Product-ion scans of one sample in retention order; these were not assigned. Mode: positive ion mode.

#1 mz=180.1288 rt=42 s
[62.928,86] [64.927,34] [65.039,9] [67.054,20] [69.069,9] [77.038,24] [79.054,16] [81.069,66] [84.080,99] [89.058,7] [90.976,11] [91.054,15] [95.085,21] [99.044,26] [102.091,100] [115.039,27] [123.116,61] [124.118,8] [128.106,8] [145.050,14] [159.063,22] [166.158,12]

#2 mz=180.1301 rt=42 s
[62.928,59] [64.926,26] [67.054,20] [71.930,7] [72.938,7] [77.038,16] [79.054,16] [81.069,51] [84.080,76] [85.084,7] [87.043,9] [90.976,10] [91.054,16] [95.084,10] [99.043,26] [102.091,100] [115.039,12] [123.116,48] [124.118,7] [145.048,14] [159.065,20] [166.158,9]

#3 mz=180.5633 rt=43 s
[62.928,96] [64.927,39] [65.037,10] [67.053,25] [71.048,7] [71.929,8] [77.038,33] [79.054,20] [81.070,59] [84.080,74] [87.044,12] [90.976,7] [91.053,14] [95.085,13] [99.044,25] [102.091,100] [115.038,14] [115.050,8] [123.116,44] [145.050,17] [159.064,21] [166.158,8]

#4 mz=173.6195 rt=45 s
[62.059,6] [62.928,74] [64.927,32] [65.038,9] [67.053,15] [69.069,11] [71.928,6] [77.038,24] [79.054,11] [81.069,47] [84.081,65] [87.044,6] [89.059,7] [90.975,8] [91.054,14] [95.084,8] [99.043,30] [102.091,100] [115.039,20] [123.116,40] [145.049,15] [159.065,12]

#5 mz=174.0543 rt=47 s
[62.929,99] [64.927,46] [65.038,13] [67.054,25] [69.070,7] [77.038,30] [79.053,13] [81.069,49] [84.080,65] [90.976,16] [91.053,15] [93.068,8] [95.085,15] [99.043,47] [102.091,100] [103.094,8] [107.048,8] [107.083,9] [115.038,40] [123.116,45] [145.048,17] [159.063,26]

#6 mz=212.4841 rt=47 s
[62.928,100] [64.927,42] [65.038,14] [67.053,30] [69.069,9] [72.936,10] [77.038,30] [79.054,16] [81.069,59] [84.080,66] [87.044,14] [90.976,15] [91.054,17] [95.085,12] [99.044,49] [102.091,73] [115.038,18] [123.116,40] [139.915,7] [145.050,14] [159.063,28] [202.107,32]

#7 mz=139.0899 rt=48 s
[62.928,100] [64.927,38] [65.038,15] [67.054,16] [69.070,8] [72.937,9] [77.038,17] [79.053,21] [81.070,53] [82.071,9] [84.080,73] [87.043,13] [89.060,8] [90.977,10] [91.054,14] [93.068,10] [95.085,13] [99.043,51] [101.022,10] [102.090,74] [115.038,38] [123.117,42]

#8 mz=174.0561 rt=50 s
[62.929,100] [64.926,43] [65.038,13] [67.054,17] [69.034,7] [69.069,8] [73.028,9] [77.038,24] [79.054,23] [81.070,51] [84.080,50] [87.045,9] [90.977,10] [91.052,15] [93.070,11] [95.084,7] [99.044,24] [102.091,58] [115.039,18] [123.115,30] [145.050,8] [159.063,11]

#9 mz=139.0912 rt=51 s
[62.060,10] [62.928,100] [64.927,46] [65.038,14] [67.053,18] [69.069,11] [71.929,7] [72.936,6] [73.028,7] [77.038,30] [79.054,16] [80.051,7] [81.069,41] [84.080,44] [85.085,7] [90.976,12] [91.054,19] [99.043,18] [102.090,76] [105.068,10] [115.038,8] [123.116,29]

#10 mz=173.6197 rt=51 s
[62.928,100] [64.927,39] [65.038,7] [67.054,16] [77.039,31] [79.054,16] [81.069,36] [84.081,39] [85.082,6] [89.058,7] [90.976,16] [91.054,19] [95.086,8] [96.921,7] [99.043,16] [102.091,69] [107.084,6] [115.037,9] [115.053,8] [123.116,30] [145.048,12] [159.063,15]

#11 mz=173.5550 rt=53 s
[62.929,100] [64.927,35] [65.038,14] [67.054,25] [68.050,8] [77.038,28] [79.054,21] [81.070,40] [84.080,43] [89.058,8] [90.975,13] [91.054,12] [93.068,7] [95.086,12] [99.043,19] [102.091,58] [107.048,9] [115.038,10] [123.115,27] [139.914,7] [145.050,11] [159.064,10]

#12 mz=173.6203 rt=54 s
[62.929,100] [64.926,44] [65.038,6] [67.054,11] [69.070,8] [77.038,28] [79.053,15] [81.070,34] [84.080,39] [90.976,17] [91.054,14] [93.068,8] [95.084,9] [99.043,16] [102.091,52] [103.093,6] [107.084,6] [115.040,7] [123.115,22] [128.106,7] [145.048,10] [158.962,6]

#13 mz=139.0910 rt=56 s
[62.928,100] [64.927,44] [65.038,7] [67.053,22] [72.936,6] [73.028,6] [77.038,33] [79.054,19] [81.069,26] [84.080,31] [85.064,7] [89.060,7] [90.976,13] [91.054,10] [93.069,9] [94.065,6] [95.084,9] [99.043,13] [102.091,76] [107.048,7] [115.039,6] [123.116,23]

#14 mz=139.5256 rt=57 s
[62.929,100] [64.927,31] [65.038,10] [67.054,23] [67.935,6] [69.069,10] [70.066,7] [72.938,8] [73.029,6] [77.038,27] [79.054,15] [81.070,24] [82.064,6] [84.080,36] [84.959,7] [90.977,13] [91.054,19] [95.085,12] [99.044,7] [102.091,71] [123.116,24] [124.119,7]

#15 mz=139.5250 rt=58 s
[62.928,100] [64.927,41] [65.037,8] [67.054,15] [69.070,8] [72.936,6] [77.038,38] [79.054,15] [81.069,36] [84.080,50] [84.959,8] [89.059,6] [90.977,15] [91.055,13] [93.066,8] [95.084,9] [99.043,10] [102.091,69] [103.093,6] [107.047,7] [123.116,32] [125.096,8]

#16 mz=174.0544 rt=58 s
[62.928,100] [64.926,39] [65.038,9] [67.054,18] [73.028,10] [77.038,27] [79.054,13] [81.069,43] [83.048,7] [84.080,34] [87.043,9] [89.060,8] [90.976,20] [91.053,16] [95.085,9] [99.044,12] [102.091,48] [107.048,8] [107.084,6] [115.052,6] [123.117,29] [145.048,10]

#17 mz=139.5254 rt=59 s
[62.928,100] [64.926,40] [67.054,14] [71.928,6] [72.937,10] [73.027,7] [77.038,21] [78.044,6] [79.054,10] [81.069,27] [84.080,35] [85.064,6] [89.059,6] [90.975,15] [91.053,13] [94.064,8] [95.085,8] [99.041,8] [102.090,70] [105.068,6] [123.116,21] [124.119,7]

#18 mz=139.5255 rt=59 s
[62.929,100] [64.927,44] [67.054,20] [69.069,6] [71.929,7] [72.937,11] [73.028,7] [77.039,23] [79.054,18] [81.070,31] [84.080,38] [87.044,8] [90.976,16] [91.054,14] [93.069,6] [95.085,12] [99.043,9] [102.090,64] [105.070,6] [107.084,8] [123.116,22] [124.118,6]

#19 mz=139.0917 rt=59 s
[62.060,6] [62.928,100] [64.927,44] [65.038,17] [67.054,12] [69.068,8] [70.065,7] [77.038,26] [79.054,14] [80.050,7] [81.070,31] [83.048,8] [84.080,47] [90.975,6] [91.054,22] [93.069,7] [95.085,9] [99.044,6] [102.090,60] [110.094,6] [123.115,22] [125.095,6]

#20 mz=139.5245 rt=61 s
[62.928,100] [64.927,44] [65.038,8] [67.054,15] [67.933,6] [69.069,5] [71.929,8] [72.937,7] [77.038,27] [79.054,14] [80.947,5] [81.069,24] [84.080,26] [89.059,8] [90.976,13] [91.054,13] [95.085,9] [97.065,7] [99.043,6] [102.091,66] [112.895,6] [123.116,24]

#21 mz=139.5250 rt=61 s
[62.928,100] [64.927,36] [65.038,9] [67.053,11] [69.070,8] [71.928,6] [72.937,6] [73.027,5] [77.038,25] [79.054,21] [80.048,6] [81.069,23] [82.067,5] [84.080,26] [90.976,8] [91.054,15] [93.069,8] [99.043,6] [102.091,50] [106.950,7] [123.080,5] [123.116,31]

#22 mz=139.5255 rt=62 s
[62.929,100] [64.927,38] [65.039,7] [67.053,18] [67.935,8] [69.070,8] [77.038,23] [79.054,15] [81.069,20] [84.080,25] [90.976,11] [91.054,6] [93.069,5] [95.085,5] [99.044,10] [102.090,42] [107.048,5] [112.895,5] [123.079,7] [123.115,22]

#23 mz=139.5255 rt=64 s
[62.929,100] [64.927,37] [65.038,12] [67.054,12] [69.068,7] [70.065,6] [72.937,6] [77.038,34] [79.053,11] [81.070,29] [84.080,26] [90.976,17] [91.053,9] [93.069,7] [95.083,6] [99.043,9] [102.090,35] [103.093,5] [105.069,7] [122.922,5] [123.079,6] [123.116,16]

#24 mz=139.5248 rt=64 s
[62.929,100] [64.927,47] [65.039,9] [67.053,9] [69.070,10] [72.937,6] [77.038,28] [79.054,14] [80.050,6] [81.069,32] [84.081,34] [84.958,7] [89.059,5] [90.975,17] [91.053,10] [93.069,9] [95.086,8] [99.043,11] [102.091,41] [107.048,8] [123.116,23]

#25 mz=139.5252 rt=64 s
[62.929,100] [64.927,45] [65.038,5] [67.054,9] [67.933,5] [69.069,5] [72.936,7] [77.038,22] [79.054,10] [81.069,24] [83.049,5] [84.081,30] [90.976,12] [91.054,13] [93.069,6] [95.085,10] [99.044,8] [102.090,39] [107.084,6] [115.041,6] [123.117,14]

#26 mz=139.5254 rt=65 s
[62.928,100] [64.926,37] [65.038,12] [67.054,9] [67.934,7] [69.069,7] [70.064,7] [71.927,6] [72.938,6] [77.038,21] [79.054,18] [81.069,30] [84.080,25] [89.058,9] [90.976,11] [91.054,20] [95.084,9] [99.043,6] [102.091,51] [105.069,8] [107.048,6] [123.115,24]

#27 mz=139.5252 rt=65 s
[62.928,100] [64.926,35] [65.038,8] [67.054,11] [68.049,7] [69.070,6] [72.937,12] [77.039,22] [79.054,14] [80.948,5] [81.070,34] [84.080,28] [90.977,13] [91.053,16] [94.066,5] [95.083,5] [99.042,12] [102.091,45] [105.069,8] [115.052,6] [123.116,20]

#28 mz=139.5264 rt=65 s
[62.929,100] [63.023,6] [64.926,43] [65.038,9] [67.054,16] [70.065,9] [72.937,6] [73.028,7] [77.038,28] [79.054,13] [81.070,27] [84.080,30] [90.976,11] [91.053,11] [93.068,7] [95.085,11] [99.043,9] [102.091,55] [123.116,18] [128.107,6]

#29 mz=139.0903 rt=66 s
[62.060,6] [62.929,100] [64.926,34] [67.054,19] [71.930,6] [72.936,7] [77.038,29] [79.053,9] [81.069,27] [82.068,6] [84.080,26] [90.975,7] [91.054,12] [95.085,7] [99.045,7] [102.091,58] [105.069,7] [107.047,6] [121.100,5] [123.116,22]

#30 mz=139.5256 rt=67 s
[62.929,100] [64.927,40] [65.038,10] [67.053,18] [69.070,6] [72.936,10] [77.038,28] [79.054,17] [80.947,6] [81.069,23] [84.080,33] [90.977,9] [91.054,17] [95.085,7] [96.921,6] [102.091,72] [107.084,6] [110.096,5] [123.081,7] [123.115,15]

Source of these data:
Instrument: 6540 Q-TOF LC/MS
Preparation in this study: Purified toxin standards analysed by reverse-phase LC-MS/MS on an Agilent 6540 Q-TOF.
This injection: run type: standard; material: azaspiracid AZA-7
Title: MetaboLights MTBLS599 - GNPS Marine toxins spectral database for dereplication purpose
Keywords: GNPS Metabolomics MetaboLights
